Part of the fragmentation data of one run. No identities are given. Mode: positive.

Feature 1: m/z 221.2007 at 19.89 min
M/Z;height
109.1234;5
113.0832;4
121.0922;6
127.1387;4
135.0805;6
137.0631;5
150.1687;4
161.0319;16
162.0673;6
165.1238;8
175.1930;24
193.1593;24
203.2234;100
203.9905;9

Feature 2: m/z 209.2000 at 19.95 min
M/Z;height
100.1155;8
123.9301;6
135.1323;6
139.0801;6
148.9981;52
151.0431;13
152.1048;12
153.1182;5
163.1728;8
166.9915;45
181.0516;7
182.2191;33
190.0756;7
191.1602;100

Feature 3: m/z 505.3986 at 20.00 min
M/Z;height
363.3334;15
375.4438;14
417.3653;14
429.3708;14
445.3534;41
447.2165;24
459.5080;11
461.6557;19
469.4614;23
486.7021;17
487.4825;100
488.3513;32
496.8918;91
497.5365;47

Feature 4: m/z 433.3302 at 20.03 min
M/Z;height
85.0876;50
99.0530;18
127.0710;72
141.0707;81
148.9707;38
275.2409;75
289.1057;100
293.1877;28
307.1756;27
345.2705;5
373.2564;7
414.7637;5
415.3782;27
416.3582;31

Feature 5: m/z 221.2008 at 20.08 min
M/Z;height
124.9902;8
137.1688;6
150.1109;7
151.0771;12
159.1187;11
161.0550;19
163.1098;13
164.0487;6
165.0807;10
175.1253;28
179.1788;19
193.0692;13
203.1093;100
204.1556;11

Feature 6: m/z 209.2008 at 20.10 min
M/Z;height
100.1119;12
121.1105;6
124.0531;6
139.1117;12
148.9910;51
151.0625;9
152.1479;15
153.0734;16
163.1119;10
167.1397;35
181.1559;13
182.1767;21
191.0880;100
192.2115;20

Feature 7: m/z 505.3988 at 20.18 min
M/Z;height
281.1047;10
282.2675;11
283.1535;26
417.0862;21
420.0980;10
445.3214;30
447.3377;18
463.2390;13
470.3918;12
486.4844;11
487.3726;98
488.3851;30
496.8654;100
497.4752;29

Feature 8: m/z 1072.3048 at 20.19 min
M/Z;height
354.9587;69
359.0146;28
371.1255;23
429.2112;37
503.2816;47
837.6178;36
987.7242;51
1014.6562;63
1028.5988;43
1036.6415;100
1037.4386;48
1047.6416;32
1053.8448;36
1054.9326;63

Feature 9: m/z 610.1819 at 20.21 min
M/Z;height
149.0449;15
221.0844;29
239.0950;11
266.9991;7
281.0512;18
285.0097;24
299.0618;17
344.9766;4
355.0700;100
400.9846;14
415.0368;11
418.9952;6

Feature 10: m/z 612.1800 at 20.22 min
M/Z;height
149.0448;25
221.0843;33
223.0810;14
239.0948;13
281.0510;15
283.0483;13
285.0096;23
287.0066;18
299.0618;15
355.0700;60
356.0705;39
357.0674;100
402.9826;18
417.0349;15

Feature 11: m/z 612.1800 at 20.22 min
M/Z;height
221.0651;5
281.0565;4
283.0343;4
355.1037;59
356.1057;40
357.0842;100
371.1174;3
373.1139;5
579.1906;7
595.0942;4

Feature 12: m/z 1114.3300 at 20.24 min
M/Z;height
505.4608;59
597.3300;47
694.3576;57
698.8444;45
721.5261;77
910.5949;43
983.0422;47
1024.8186;44
1026.6063;53
1029.2542;100
1032.8459;58
1053.7662;59
1068.6892;37
1076.8705;49

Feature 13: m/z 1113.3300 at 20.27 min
M/Z;height
765.4968;41
1001.8597;33
1024.7511;37
1028.6849;100
1038.2913;35
1040.2007;30
1048.9607;39
1054.7948;32
1073.1364;86
1076.0828;85
1094.9402;52
1095.8054;95
1096.8597;44
1099.8654;32

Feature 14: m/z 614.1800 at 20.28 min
M/Z;height
149.0448;29
151.0416;16
221.0841;27
222.0846;15
223.0809;28
283.0483;20
287.0068;35
301.0588;19
355.0701;18
356.0704;26
357.0675;100
358.0675;42
359.0652;65
404.9793;18

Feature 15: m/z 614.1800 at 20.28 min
M/Z;height
223.0107;4
283.1016;5
355.0341;18
356.0765;26
357.0499;100
358.0487;48
359.0375;71
373.0728;5
581.0536;9
596.6404;4
597.4315;10

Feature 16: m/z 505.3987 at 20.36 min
M/Z;height
355.7182;9
389.2754;9
417.0898;13
445.3188;22
446.3893;9
447.4246;15
449.4901;11
461.0246;12
469.4510;11
470.3386;13
487.3588;89
488.2839;32
489.3139;9
497.0304;100

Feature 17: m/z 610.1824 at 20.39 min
M/Z;height
149.0449;15
221.0844;29
239.0949;11
266.9988;7
281.0510;17
285.0096;24
299.0616;16
344.9766;4
355.0699;100
400.9843;14
415.0365;10
418.9947;5

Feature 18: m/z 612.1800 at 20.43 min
M/Z;height
149.0448;25
221.0843;32
223.0809;15
281.0511;14
283.0482;14
285.0095;20
287.0063;17
299.0614;14
301.0583;12
355.0697;65
356.0704;39
357.0674;100
402.9826;18
417.0360;12

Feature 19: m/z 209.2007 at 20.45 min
M/Z;height
100.0801;6
124.1061;7
135.0871;5
139.0188;10
148.8909;47
152.1360;15
163.0470;10
167.0392;40
173.0275;6
177.1818;6
181.0463;7
182.2170;33
191.0836;100
192.2101;8

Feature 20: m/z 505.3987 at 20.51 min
M/Z;height
309.0894;8
393.2413;8
417.3271;15
443.1837;8
445.4196;21
447.3693;11
459.5272;13
461.1204;10
469.4248;17
487.4081;98
488.5205;25
496.1956;13
496.9352;100
497.5454;42

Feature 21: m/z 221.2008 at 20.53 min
M/Z;height
109.0609;6
133.1561;6
136.0424;11
149.0339;7
150.1219;5
161.0779;18
163.0977;26
165.0492;14
175.0945;22
177.1350;6
179.0801;13
193.1606;12
203.0879;100
204.1270;9

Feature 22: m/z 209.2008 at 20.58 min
M/Z;height
100.0671;13
111.1162;4
124.1364;3
139.1111;14
149.0576;63
151.0532;15
153.1487;5
167.0586;49
173.0406;6
177.1227;5
181.1324;8
182.1608;31
191.0658;100
192.1964;20

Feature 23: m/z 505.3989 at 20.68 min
M/Z;height
235.1965;7
329.2146;6
421.3219;7
431.3940;10
445.2921;16
446.4460;12
447.4730;8
449.3770;10
459.4308;8
469.3100;15
487.3823;77
488.4917;14
496.8742;100
497.5197;18

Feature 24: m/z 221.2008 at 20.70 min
M/Z;height
111.0012;6
123.0845;11
125.0262;4
135.1122;7
150.1063;7
161.0653;21
161.9844;8
163.1495;9
164.1449;4
165.1656;7
175.1163;18
177.1477;8
179.1341;15
203.1602;100

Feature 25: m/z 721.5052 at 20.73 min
M/Z;height
450.2989;27
463.4051;30
464.4621;39
573.9071;23
574.5987;52
575.6780;24
606.6518;27
636.3074;39
647.3851;27
661.6153;82
663.4062;27
702.5977;33
703.6080;100
704.6668;22

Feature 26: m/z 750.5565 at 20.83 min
M/Z;height
364.2403;15
387.3412;13
390.3167;13
607.5656;17
663.3862;100
665.3272;22
690.4780;17
692.6566;17
707.6216;14
715.4849;16
731.7495;11
732.5840;37
733.5198;13
742.2706;16

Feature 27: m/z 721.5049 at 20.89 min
M/Z;height
269.2609;22
401.2264;12
463.3575;40
464.3884;53
465.3466;14
491.3820;14
551.1688;16
573.4663;49
574.5479;100
575.5635;26
633.2953;19
661.4420;19
663.4117;33
703.6541;26

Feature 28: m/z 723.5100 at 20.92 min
M/Z;height
467.3639;6
607.5574;8
608.4694;7
625.6695;11
638.2584;7
663.3921;84
664.4833;100
665.3245;16
679.3224;5
687.6995;5
704.5806;14
705.5997;98
706.5106;64
714.8603;6

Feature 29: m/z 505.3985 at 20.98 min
M/Z;height
355.1077;9
375.2732;7
417.3713;13
420.1160;6
423.3280;6
431.2747;10
445.3498;32
447.2232;19
469.5238;10
470.2048;7
487.3588;100
488.3185;16
496.2440;10
496.9712;58

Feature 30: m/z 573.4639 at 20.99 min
M/Z;height
123.0410;44
137.0576;49
154.8880;35
159.1198;32
197.0770;43
239.1299;39
253.1423;53
357.1440;35
441.2444;48
448.4283;31
513.2979;33
554.3509;100
556.3763;32
573.4587;60

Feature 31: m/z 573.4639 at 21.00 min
M/Z;height
327.3553;27
356.3631;27
383.4552;44
384.4369;30
385.2020;30
441.3318;38
443.2697;29
468.4752;79
499.1562;30
513.3165;55
554.7010;45
555.5204;100
556.4698;88
564.7524;30

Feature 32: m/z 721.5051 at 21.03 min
M/Z;height
91.0921;45
116.0499;51
169.0474;70
357.1562;47
387.1320;68
463.3095;48
464.3058;100
475.7716;52
494.5179;48
528.8705;56
552.5132;79
560.5101;44
584.0645;55
711.8874;47

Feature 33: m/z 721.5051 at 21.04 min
M/Z;height
463.2843;27
464.3468;60
574.5663;51
575.5414;26
606.7218;33
636.3925;68
647.4103;23
661.4728;100
663.0452;28
677.4138;20
685.7085;34
702.8430;36
703.5762;65
704.7213;34

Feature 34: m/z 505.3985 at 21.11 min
M/Z;height
373.0865;5
405.2674;5
408.3424;6
417.2998;8
420.1630;7
445.2894;19
447.3575;9
449.4293;5
459.2968;7
463.4472;6
469.5030;12
487.3570;85
488.3839;21
496.9903;100

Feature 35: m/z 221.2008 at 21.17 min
M/Z;height
123.0419;13
125.1675;6
135.0906;6
160.9775;24
162.0309;16
163.1802;23
165.0813;6
175.2014;45
177.2258;17
179.1685;17
189.2086;7
193.1089;7
203.1906;100
203.9895;11

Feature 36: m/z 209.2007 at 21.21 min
M/Z;height
100.0420;17
123.0542;7
124.1157;8
139.0960;11
148.9676;56
151.0274;12
152.0553;18
153.1281;11
163.1235;9
167.0587;34
181.1090;6
182.1988;45
191.1024;100
192.1493;10

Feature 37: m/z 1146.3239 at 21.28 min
M/Z;height
355.2559;18
429.1128;53
430.1016;42
445.1874;23
503.1750;18
821.5775;18
830.6050;24
964.3704;22
1111.5518;15
1112.4769;100
1128.9694;20
1129.7593;34
1133.2501;23
1138.3696;19

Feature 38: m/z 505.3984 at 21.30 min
M/Z;height
281.1541;13
282.1250;7
283.1487;20
415.2182;9
417.3417;8
420.1126;13
431.3817;8
445.3456;18
447.3858;22
461.2662;7
469.5032;13
487.4433;100
496.8680;65
497.4887;46

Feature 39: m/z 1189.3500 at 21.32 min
M/Z;height
827.2681;47
840.9436;14
910.4411;14
912.5220;16
1087.3523;23
1105.2178;41
1113.7942;35
1131.5156;15
1152.6996;14
1154.0190;43
1169.5983;100
1170.8943;17
1171.7311;65
1181.2089;46

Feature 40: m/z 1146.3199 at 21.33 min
M/Z;height
355.0242;60
371.1125;17
429.1464;100
445.0378;20
783.7668;20
943.9673;22
1045.6195;21
1061.6068;40
1083.3721;15
1086.0304;64
1101.9601;24
1110.7855;63
1111.4489;68
1128.1807;17

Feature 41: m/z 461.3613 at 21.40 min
M/Z;height
85.0766;41
99.0569;46
112.9911;9
141.0316;82
148.9339;14
155.0917;69
167.0581;5
289.1391;100
303.0821;74
307.1475;48
321.1833;35
401.1838;5
443.4087;13
444.3468;5

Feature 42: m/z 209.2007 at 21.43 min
M/Z;height
124.0663;10
133.0575;4
135.1684;5
139.0493;18
149.0882;52
151.1357;11
152.1085;20
153.1811;16
163.1141;19
167.0616;44
177.1260;4
182.2266;36
191.1297;100
192.2377;12

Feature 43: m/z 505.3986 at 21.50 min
M/Z;height
235.1347;6
401.2364;6
417.2912;15
420.0678;8
429.2427;7
445.5144;13
447.2623;17
459.4434;7
469.3589;12
470.2433;6
477.5833;6
487.3584;95
488.3193;20
497.0211;100

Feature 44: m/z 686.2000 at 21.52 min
M/Z;height
149.0447;65
221.0841;68
225.0430;54
341.0170;93
342.0175;55
343.0151;95
355.0697;73
356.0700;43
357.0672;71
359.0282;100
360.0283;54
361.0256;94
429.0877;31
431.0863;58

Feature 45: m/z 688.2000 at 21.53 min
M/Z;height
149.0447;52
221.0841;43
223.0806;39
225.0432;36
342.0175;38
343.0149;92
344.0153;37
357.0670;73
359.0329;39
360.0285;38
361.0257;100
362.0258;41
363.0243;35
431.0865;42

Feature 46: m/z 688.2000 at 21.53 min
M/Z;height
342.0040;5
343.0018;18
343.9949;8
345.0760;8
355.0974;6
356.0712;7
357.0506;22
358.0478;10
359.0361;11
429.0968;16
430.1322;26
431.0786;100
432.0681;55
433.0688;83

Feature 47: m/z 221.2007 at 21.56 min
M/Z;height
133.0774;8
136.1432;9
149.1759;10
151.0323;6
161.1773;14
162.1800;8
163.1386;18
165.1486;8
175.1169;28
179.1513;20
189.2405;7
193.2011;15
203.0950;100
204.1569;15

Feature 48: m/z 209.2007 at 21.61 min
M/Z;height
109.1472;5
121.0946;5
138.1790;5
139.1471;13
149.0195;55
151.0100;12
152.2010;18
153.1450;9
163.0684;7
167.0285;32
181.1209;8
182.1265;36
191.1195;100
192.1690;13

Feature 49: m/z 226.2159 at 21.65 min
M/Z;height
86.1038;59
123.0623;11
124.0977;3
138.0102;3
141.1018;38
150.0652;16
166.1571;70
167.1200;100
168.1378;7
169.0583;4
180.1946;4
208.0773;38
209.2154;16

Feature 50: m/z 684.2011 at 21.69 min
M/Z;height
149.0447;33
221.0842;51
225.0429;34
239.0949;21
281.0512;17
285.0094;23
299.0612;15
341.0172;95
355.0697;74
359.0283;100
400.9852;17
418.9951;8
429.0878;45
569.4011;10

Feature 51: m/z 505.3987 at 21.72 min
M/Z;height
198.1046;7
227.2572;7
417.4474;12
431.2273;7
445.2837;33
447.3911;15
459.5218;9
469.4783;16
470.3930;11
477.3387;6
487.3554;99
488.3452;33
496.7264;100
497.4594;29

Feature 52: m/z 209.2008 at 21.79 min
M/Z;height
83.0477;6
109.1045;4
113.1100;5
121.0103;6
137.1626;5
138.9500;23
149.0218;46
151.1349;14
152.1332;19
153.1270;12
166.9944;45
182.1987;48
191.1134;100
192.1792;24

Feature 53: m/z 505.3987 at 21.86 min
M/Z;height
109.0857;8
329.4032;9
405.3774;8
417.3444;8
431.3215;14
445.2817;25
447.3193;22
461.4174;14
469.4630;14
470.3368;14
487.4001;97
488.3455;29
496.8562;100
497.4761;56

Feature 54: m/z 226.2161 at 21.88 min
M/Z;height
100.0629;43
122.0952;7
123.0995;11
126.0808;4
127.0488;4
141.1417;31
150.1068;23
152.1331;3
166.0576;71
167.1231;100
184.1283;11
194.1769;4
208.2166;31
209.2313;10

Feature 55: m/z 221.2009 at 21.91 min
M/Z;height
125.0170;19
133.0286;19
151.0350;13
161.0375;26
162.1075;5
163.0876;22
165.0974;9
175.2033;32
177.2082;9
179.0752;18
185.1238;6
193.2185;8
203.0800;100
204.1166;14

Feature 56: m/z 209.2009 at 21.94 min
M/Z;height
100.1069;10
123.0939;7
124.0987;7
135.0956;7
139.1327;13
149.0112;63
151.1610;9
152.0690;23
163.0709;9
167.0216;33
181.0127;10
182.2068;41
191.0411;100
192.1407;18

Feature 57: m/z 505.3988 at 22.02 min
M/Z;height
361.3131;5
417.2622;6
420.1945;6
421.1725;7
431.3942;9
445.2679;18
447.1700;11
463.2810;7
469.3577;12
477.4959;6
487.3373;80
488.3593;23
496.0974;11
497.0044;100

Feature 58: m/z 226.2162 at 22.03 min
M/Z;height
86.0476;57
100.0809;54
122.1302;5
123.1427;9
141.0705;27
150.1419;19
152.1839;7
166.1143;87
167.1361;100
168.1219;7
180.1237;5
184.2028;12
208.1523;40
209.1254;16

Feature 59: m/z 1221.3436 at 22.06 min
M/Z;height
341.0880;14
355.0828;24
371.0867;23
429.1592;64
431.1863;23
503.1971;37
505.0665;26
1068.9601;18
1137.4078;19
1164.7375;13
1180.5436;14
1185.7919;14
1187.0470;100
1187.6730;12

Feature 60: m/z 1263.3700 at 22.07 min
M/Z;height
883.4053;61
1087.1963;31
1095.9653;39
1101.1812;35
1104.2323;38
1130.2411;47
1174.3477;77
1175.1833;100
1178.9924;76
1202.5787;35
1204.7290;40
1205.5758;78
1244.9471;77
1254.6471;49

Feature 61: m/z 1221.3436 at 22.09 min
M/Z;height
281.0519;13
299.0581;8
341.0336;16
355.1054;32
356.1560;21
416.2501;8
429.1581;24
430.2452;24
504.0493;26
1115.6278;10
1136.7292;17
1185.2959;18
1186.2893;100
1203.1858;11

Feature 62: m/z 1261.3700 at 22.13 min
M/Z;height
458.2265;80
554.7488;62
675.5781;56
754.6212;66
1014.7836;76
1094.1141;53
1173.2341;56
1176.1193;79
1203.1597;89
1206.4868;79
1223.6592;45
1243.8668;71
1252.2310;47
1252.9915;100

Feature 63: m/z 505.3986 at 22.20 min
M/Z;height
283.0759;7
417.3349;10
419.7134;10
421.0341;8
429.4327;8
445.4288;13
447.3524;14
461.5095;7
469.5002;14
470.3993;7
487.4073;100
488.4263;31
496.8581;75
497.5348;32

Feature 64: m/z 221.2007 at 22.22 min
M/Z;height
111.1196;6
122.8661;12
125.0763;14
150.0045;12
161.1267;24
161.9495;6
163.1738;9
165.0687;10
175.1667;25
179.2026;15
180.0316;8
193.0773;12
203.1261;100
204.1476;21

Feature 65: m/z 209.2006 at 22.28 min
M/Z;height
83.1199;8
100.1315;12
135.0133;8
139.0838;18
149.0353;54
151.1089;13
152.1147;27
153.1300;14
163.0260;14
166.0605;8
167.1139;49
182.2029;30
191.1015;100
192.2415;12

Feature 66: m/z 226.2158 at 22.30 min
M/Z;height
122.0518;5
123.1004;13
141.1077;42
150.0798;30
155.1644;5
166.0989;91
167.1176;100
168.0132;10
169.2212;7
180.1548;4
184.1537;7
193.0839;6
208.1794;43
209.1445;20

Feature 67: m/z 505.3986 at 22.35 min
M/Z;height
263.1548;7
429.3417;7
431.2795;11
443.4745;6
445.2467;21
447.2880;7
459.3990;9
461.4630;8
469.2346;10
486.4571;9
487.4307;87
488.3239;21
496.8038;100
497.4254;33

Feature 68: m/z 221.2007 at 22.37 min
M/Z;height
109.1218;5
122.9937;6
136.1694;9
150.1669;5
151.1542;5
160.9675;21
163.0314;10
165.2169;5
175.1618;36
177.1173;9
179.2112;15
193.1024;17
203.0728;100
204.0877;15

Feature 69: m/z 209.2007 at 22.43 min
M/Z;height
109.0366;6
135.0829;5
139.0296;12
148.9828;51
152.1130;17
153.0806;16
163.0093;9
166.1828;7
167.0269;37
177.0222;5
181.0260;6
182.1486;53
191.0616;100
192.1777;12

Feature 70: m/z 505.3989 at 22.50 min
M/Z;height
375.1948;11
377.8325;10
417.3211;8
429.2720;13
445.3380;31
447.2553;14
459.5068;12
461.5092;10
470.3352;9
486.8336;25
487.4901;68
488.3546;20
496.8301;100
497.4835;39

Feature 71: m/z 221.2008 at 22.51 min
M/Z;height
136.1281;4
149.1211;4
161.0545;32
162.0145;13
163.1692;12
164.1396;13
165.1436;10
177.1779;14
179.1659;32
180.0622;12
184.9382;9
189.2123;6
193.2037;17
203.0988;100

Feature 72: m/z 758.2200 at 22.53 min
M/Z;height
149.0450;73
167.0556;13
221.0847;53
225.0433;34
239.0952;20
281.0514;100
285.0099;16
299.0620;92
341.0180;67
344.9768;21
355.0704;54
359.0287;70
415.0371;68
429.0888;20

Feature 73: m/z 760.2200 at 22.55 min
M/Z;height
149.0450;100
221.0845;59
225.0432;40
281.0512;97
283.0485;44
299.0619;92
301.0591;41
341.0178;53
343.0158;41
355.0702;41
359.0285;59
361.0261;41
415.0367;40
417.0351;50

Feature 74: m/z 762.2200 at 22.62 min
M/Z;height
149.0447;100
221.0841;44
225.0430;35
281.0509;56
282.0513;45
283.0481;62
299.0616;58
300.0618;40
301.0585;60
343.0146;49
357.0674;32
360.0286;30
361.0257;52
417.0345;38

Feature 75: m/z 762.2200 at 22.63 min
M/Z;height
281.0839;74
282.0739;62
283.0485;90
284.0869;30
299.0335;20
343.1143;23
430.1422;30
431.1291;52
432.1270;38
433.1017;19
504.1703;34
505.1431;100
506.1572;87
507.1438;70

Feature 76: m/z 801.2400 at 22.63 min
M/Z;height
296.1959;26
499.4154;27
503.2077;24
548.4993;59
549.4661;33
564.5488;36
697.5075;24
716.3207;27
738.6614;22
741.7571;31
771.2449;22
774.6057;26
783.1370;100
783.8859;92

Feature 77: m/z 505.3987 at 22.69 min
M/Z;height
281.0575;22
283.0311;16
343.0236;12
417.1781;18
420.1925;6
445.1640;20
447.2817;14
459.3459;9
463.6624;7
469.4311;10
470.2149;6
487.3740;89
488.5129;19
497.0493;100

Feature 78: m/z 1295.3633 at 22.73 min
M/Z;height
355.1744;13
356.1423;19
357.1028;10
429.2154;13
430.0797;12
431.0506;17
503.2189;16
1019.7692;21
1236.5326;16
1253.5410;11
1260.8315;38
1261.4929;100
1278.3926;16
1285.3761;20

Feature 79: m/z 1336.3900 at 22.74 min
M/Z;height
875.6401;28
934.4508;47
1019.7390;38
1041.3927;49
1085.9707;34
1090.0541;31
1166.1824;59
1186.4576;37
1251.8846;47
1275.4731;52
1279.8042;52
1282.9711;33
1300.3916;29
1318.1396;100

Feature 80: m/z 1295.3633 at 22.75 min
M/Z;height
341.0614;12
355.2993;12
356.1250;16
429.0851;11
430.0727;11
503.2875;22
504.1785;9
1014.3862;9
1203.2240;8
1211.1693;21
1239.0237;13
1260.0490;100
1260.7029;10
1285.6370;29

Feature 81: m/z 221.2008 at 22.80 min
M/Z;height
111.1027;8
113.1024;6
133.0592;6
139.0730;8
151.1386;6
161.0821;23
161.9167;5
163.1315;17
164.1643;18
175.1333;20
179.2098;9
189.1695;5
193.1488;20
203.1645;100

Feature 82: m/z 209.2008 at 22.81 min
M/Z;height
100.1379;14
121.1249;7
123.1041;6
124.1289;7
139.0937;9
149.0575;48
152.1660;23
153.1400;8
163.1434;7
165.1599;5
167.0949;25
173.1974;9
191.1295;100
192.1612;9

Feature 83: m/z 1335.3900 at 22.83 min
M/Z;height
749.5552;17
786.8114;22
1001.7104;18
1160.8081;31
1217.5155;28
1245.9758;16
1247.1727;17
1250.5315;65
1275.6880;17
1285.6858;19
1289.8199;19
1317.1185;100
1317.9402;46
1319.0381;16

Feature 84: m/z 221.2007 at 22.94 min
M/Z;height
109.1121;6
125.0645;13
133.1296;11
160.9702;23
163.1564;12
164.1856;13
175.2177;22
177.1256;8
179.1736;12
179.8561;7
191.0061;5
193.1602;18
203.1517;100
204.1606;8

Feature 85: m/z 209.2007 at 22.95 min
M/Z;height
124.0642;11
135.1064;8
139.0932;20
148.9652;44
151.0287;6
152.0969;27
153.1358;14
163.1594;12
166.1629;9
167.0714;45
181.1373;8
182.1756;46
191.0464;100
192.1394;21

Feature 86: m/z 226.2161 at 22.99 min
M/Z;height
86.0924;54
100.0640;56
123.1306;7
126.1156;5
136.1574;5
141.0945;29
150.1070;14
166.0877;100
167.0918;97
167.9443;9
180.0648;6
184.2125;4
208.1534;36
209.1704;13

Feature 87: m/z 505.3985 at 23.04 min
M/Z;height
235.1778;7
370.8936;6
405.0296;6
445.3775;14
446.2492;7
447.2209;15
459.4658;9
463.3531;6
469.4486;7
470.4197;9
487.3356;96
488.3203;19
496.9655;100
505.4013;46

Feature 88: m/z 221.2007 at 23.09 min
M/Z;height
113.1479;6
133.1270;6
135.0238;8
139.0761;9
151.1447;7
160.9833;29
161.8828;14
163.1293;10
165.1863;11
177.1327;11
179.1683;13
193.1341;12
203.1563;100
204.1235;11

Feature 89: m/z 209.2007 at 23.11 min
M/Z;height
123.0968;6
124.1258;15
139.0981;18
149.0767;74
151.0881;11
152.0925;23
153.1068;12
163.0664;16
167.1373;41
177.0649;7
181.1703;9
182.1565;48
191.0647;100
192.1206;18

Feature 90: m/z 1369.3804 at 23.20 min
M/Z;height
327.1902;22
341.0796;12
355.1035;31
356.1269;16
357.1528;12
371.0794;14
429.0410;36
430.0685;30
503.2643;14
1220.7357;14
1333.8508;19
1334.6890;16
1335.4254;100
1353.0852;12

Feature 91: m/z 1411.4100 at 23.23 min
M/Z;height
784.5746;60
900.9546;50
935.5057;42
1210.6929;68
1239.0303;48
1313.6202;99
1326.8560;73
1338.4426;74
1351.1652;95
1366.0649;91
1371.6749;55
1383.7681;55
1392.2046;44
1393.2180;100

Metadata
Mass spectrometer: LTQ Velos ETD
Run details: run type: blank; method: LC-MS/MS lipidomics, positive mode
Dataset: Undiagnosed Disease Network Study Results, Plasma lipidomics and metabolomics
